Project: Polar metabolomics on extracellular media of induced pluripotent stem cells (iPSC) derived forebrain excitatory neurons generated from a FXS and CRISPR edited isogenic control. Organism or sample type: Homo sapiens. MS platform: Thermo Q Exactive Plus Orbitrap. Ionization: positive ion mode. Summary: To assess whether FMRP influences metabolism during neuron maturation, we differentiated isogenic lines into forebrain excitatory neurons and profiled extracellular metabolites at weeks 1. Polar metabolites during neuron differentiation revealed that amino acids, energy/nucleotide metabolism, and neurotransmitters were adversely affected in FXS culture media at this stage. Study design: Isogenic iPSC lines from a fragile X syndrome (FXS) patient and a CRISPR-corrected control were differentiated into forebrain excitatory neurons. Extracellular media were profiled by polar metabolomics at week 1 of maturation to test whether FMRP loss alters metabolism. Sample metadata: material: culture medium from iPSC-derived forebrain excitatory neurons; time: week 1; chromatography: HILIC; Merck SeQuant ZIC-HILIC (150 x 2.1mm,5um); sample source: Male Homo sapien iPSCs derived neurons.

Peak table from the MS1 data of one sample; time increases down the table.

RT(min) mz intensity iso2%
11.10 70.066 2.5e5 -
11.10 198.080 5.9e4 -
11.10 382.837 5.4e4 -
11.10 281.920 4.5e4 -
11.10 322.946 3.7e4 -
11.10 167.093 2.4e4 -
11.10 84.056 1.9e4 -
11.12 297.897 9.5e4 -
11.12 221.008 6.6e4 -
11.12 212.081 3.2e4 -
11.12 429.278 2.8e4 -
11.12 267.173 2.7e4 -
11.12 110.097 2.0e4 -
11.15 164.921 2.1e5 -
11.15 240.956 9.5e4 -
11.15 303.902 4.1e4 -
11.15 284.870 3.2e4 -
11.15 104.037 2.5e4 -
11.17 224.979 1.2e5 -
11.17 239.923 5.2e4 -
11.17 156.083 3.6e4 -
11.17 88.079 2.9e4 -
11.17 123.075 2.6e4 -
11.17 252.159 2.3e4 -
11.20 104.071 3.9e5 -
11.20 73.077 1.0e5 -
11.20 223.945 7.9e4 -
11.20 164.128 6.7e4 -
11.20 170.081 4.0e4 -
11.20 213.123 2.8e4 -
11.20 156.070 2.7e4 -
11.22 204.913 3.8e4 -
11.22 180.138 3.1e4 -
11.25 141.051 2.1e5 -
11.25 241.180 2.7e4 -
11.25 251.096 2.6e4 -
11.25 207.018 2.1e4 -
11.29 174.112 2.8e4 -
11.29 200.201 2.5e4 -
11.32 141.051 2.3e5 -
11.32 398.265 2.7e4 -
11.32 147.055 2.1e4 -
11.34 275.091 3.8e4 -
11.34 200.041 3.3e4 -
11.34 300.970 2.9e4 -
11.34 169.072 2.6e4 -
11.34 582.273 2.6e4 -
11.34 235.180 2.1e4 -
11.37 103.055 2.2e4 -
11.37 224.114 2.1e4 -
11.39 164.930 1.1e5 -
11.39 118.082 8.8e4 -
11.39 208.133 4.6e4 -
11.39 189.160 3.5e4 -
11.39 108.081 2.9e4 -
11.39 238.898 2.8e4 -
11.39 324.217 2.0e4 -
11.42 104.071 3.5e5 -
11.42 96.958 8.3e4 -
11.42 132.056 2.8e4 -
11.42 77.071 2.4e4 -
11.42 185.128 2.1e4 -
11.42 119.093 1.9e4 -
11.44 144.927 5.9e4 -
11.44 85.051 2.5e4 -
11.47 137.107 2.9e4 -
11.47 190.134 2.2e4 -
11.47 117.960 2.1e4 -
11.47 182.118 2.1e4 -
11.51 203.223 1.1e5 -
11.51 120.972 8.8e4 -
11.51 220.170 2.3e4 -
11.51 167.107 2.0e4 -
11.51 167.082 2.0e4 -
11.51 167.093 1.9e4 -
11.51 188.942 1.7e4 -
11.54 118.094 2.7e4 -
11.54 216.066 2.2e4 -
11.56 133.097 2.4e5 -
11.56 203.007 9.6e4 -
11.56 197.129 3.4e4 -
11.56 211.952 2.5e4 -
11.56 172.146 2.2e4 -
11.56 240.170 2.1e4 -
11.56 124.004 2.0e4 -
11.56 244.902 1.9e4 -
11.59 104.071 3.6e5 -
11.59 84.056 2.5e4 -
11.59 183.168 2.4e4 -
11.59 242.914 2.0e4 -
11.61 162.929 8.8e4 -
11.61 118.082 8.4e4 -
11.61 232.169 2.6e4 -
11.61 181.097 2.2e4 -
11.61 198.007 1.7e4 -
11.63 218.984 7.1e4 -
11.63 220.925 3.6e4 -
11.63 157.108 3.4e4 -
11.63 221.186 3.2e4 -
11.63 365.105 2.2e4 -
11.63 160.116 2.0e4 -
11.63 170.093 2.0e4 -
11.63 113.091 1.8e4 -
11.66 101.116 3.9e4 -
11.66 94.045 3.4e4 -
11.66 194.940 2.6e4 -
11.66 134.081 2.4e4 -
11.66 179.118 2.2e4 -
11.66 156.083 2.2e4 -
11.66 103.055 1.9e4 -
11.68 104.071 3.7e5 -
11.68 125.038 1.9e5 -
11.68 239.932 4.1e4 -
11.68 268.893 3.6e4 -
11.68 264.196 1.8e4 -
11.71 223.954 5.8e4 -
11.71 274.057 2.7e4 -
11.71 154.948 2.5e4 -
11.71 221.017 2.3e4 -
11.71 200.165 1.8e4 -
11.73 171.959 4.3e4 -
11.73 405.199 3.1e4 -
11.73 185.128 2.7e4 -
11.73 118.074 2.7e4 -
11.73 81.070 2.6e4 -
11.73 149.082 2.5e4 -
11.73 118.128 1.6e4 -
11.76 202.922 1.2e5 -
11.76 257.930 2.4e4 -
11.76 398.264 2.0e4 -
11.76 242.175 2.0e4 -
11.78 201.973 7.2e4 -
11.78 186.912 3.9e4 -
11.78 121.084 2.6e4 -
11.78 188.107 2.5e4 -
11.78 74.117 1.8e4 -
11.80 146.060 2.1e4 -
11.80 189.135 1.7e4 -
11.83 226.936 4.7e4 -
11.83 326.280 1.9e4 -
11.83 199.041 1.9e4 -
11.85 234.918 3.6e4 -
11.85 143.011 2.3e4 -
11.85 154.053 2.3e4 -
11.85 175.144 2.0e4 -
11.85 221.023 1.9e4 -
11.88 104.071 3.7e5 -
11.88 118.082 7.8e4 -
11.88 155.982 6.6e4 -
11.88 170.129 2.9e4 -
11.88 232.040 2.9e4 -
11.88 153.066 2.7e4 -
11.88 170.925 2.4e4 -
11.88 112.040 2.4e4 -
11.88 168.077 2.1e4 -
11.90 70.066 2.6e5 -
11.90 203.956 3.7e4 -
11.90 203.184 3.2e4 -
11.90 112.059 2.5e4 -
11.90 117.139 2.4e4 -
11.90 113.060 2.4e4 -
11.90 216.066 2.3e4 -
11.90 373.321 2.2e4 -
11.90 146.137 1.6e4 -
11.93 181.031 5.9e4 -
11.93 183.028 2.2e4 -
11.93 124.004 2.2e4 -
11.95 140.068 6.6e4 -
11.95 204.066 4.4e4 -
11.95 155.082 3.3e4 -
11.95 236.073 2.1e4 -
11.95 212.986 2.0e4 -
11.95 130.933 1.8e4 -
11.97 141.051 2.4e5 -
11.97 122.006 1.2e5 -
11.97 137.984 1.2e5 -
11.97 222.920 4.2e4 -
11.97 168.946 3.2e4 -
11.97 134.081 2.8e4 -
11.97 160.133 1.5e4 -
12.00 160.097 2.7e4 -
12.00 84.056 2.3e4 -
12.00 150.128 2.1e4 -
12.02 124.041 1.5e5 -
12.02 283.165 2.6e4 -
12.02 198.007 2.2e4 -
12.02 196.133 2.1e4 -
12.05 186.944 1.2e5 -
12.05 142.948 1.2e5 -
12.05 118.082 8.1e4 -
12.05 217.950 6.4e4 -
12.05 126.103 2.4e4 -
12.05 278.202 2.2e4 -
12.07 198.906 3.3e4 -
12.07 162.076 2.0e4 -
12.07 184.170 1.7e4 -
12.07 119.093 1.6e4 -
12.09 104.071 3.3e5 -
12.09 141.051 2.3e5 -
12.09 136.950 9.6e4 -
